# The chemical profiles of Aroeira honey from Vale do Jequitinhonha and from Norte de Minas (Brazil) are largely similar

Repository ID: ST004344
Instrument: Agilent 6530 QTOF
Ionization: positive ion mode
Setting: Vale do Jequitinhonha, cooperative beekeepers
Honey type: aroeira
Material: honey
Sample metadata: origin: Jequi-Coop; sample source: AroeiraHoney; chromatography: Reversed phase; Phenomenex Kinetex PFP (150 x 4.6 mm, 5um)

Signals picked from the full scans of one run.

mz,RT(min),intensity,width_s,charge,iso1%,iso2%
334.109,8.39,1.3e3,6,-,-,-
290.103,8.39,1.1e3,5,-,-,-
348.106,8.40,3.1e3,5,-,-,-
150.091,8.40,1.9e3,5,-,-,-
276.121,8.40,1.1e3,7,-,-,-
357.102,8.40,1.1e3,4,-,-,-
355.188,8.41,2.4e3,4,-,-,-
162.114,8.41,1.1e3,7,-,-,-
306.155,8.42,4.2e3,14,1,21,-
227.176,8.42,1.1e3,11,-,-,-
347.123,8.43,2.0e3,5,-,-,-
144.102,8.43,1.1e3,11,-,-,-
361.148,8.44,2.9e3,5,-,-,-
216.979,8.44,1.2e3,18,-,-,-
111.043,8.45,1.6e3,4,-,-,-
179.071,8.45,1.1e3,12,-,-,-
194.115,8.45,1.1e3,5,-,-,-
943.990,8.45,1.1e3,9,-,-,-
225.110,8.46,3.3e3,5,-,-,-
499.144,8.46,2.0e3,4,-,-,-
135.046,8.46,1.3e3,4,-,-,-
217.102,8.46,1.2e3,3,-,-,-
167.033,8.46,1.1e3,10,-,-,-
329.172,8.46,1.6e3,9,-,-,-
137.060,8.47,2.3e3,6,-,-,-
129.102,8.47,1.4e3,31,-,-,-
365.117,8.47,1.4e3,6,-,-,-
279.159,8.47,1.3e3,24,-,-,-
116.070,8.48,1.5e3,6,-,-,-
287.111,8.49,3.2e3,6,-,-,-
229.098,8.50,2.0e3,7,-,-,-
161.060,8.50,1.5e3,16,-,-,-
126.947,8.50,1.3e3,4,-,-,-
362.156,8.50,1.2e3,9,-,-,-
136.112,8.50,1.1e3,35,-,-,-
389.178,8.51,4.0e3,14,1,35,-
240.942,8.51,2.8e3,321,-,-,-
123.100,8.51,2.3e3,7,-,-,-
211.087,8.51,1.7e3,5,-,-,-
324.146,8.51,3.8e3,6,-,-,-
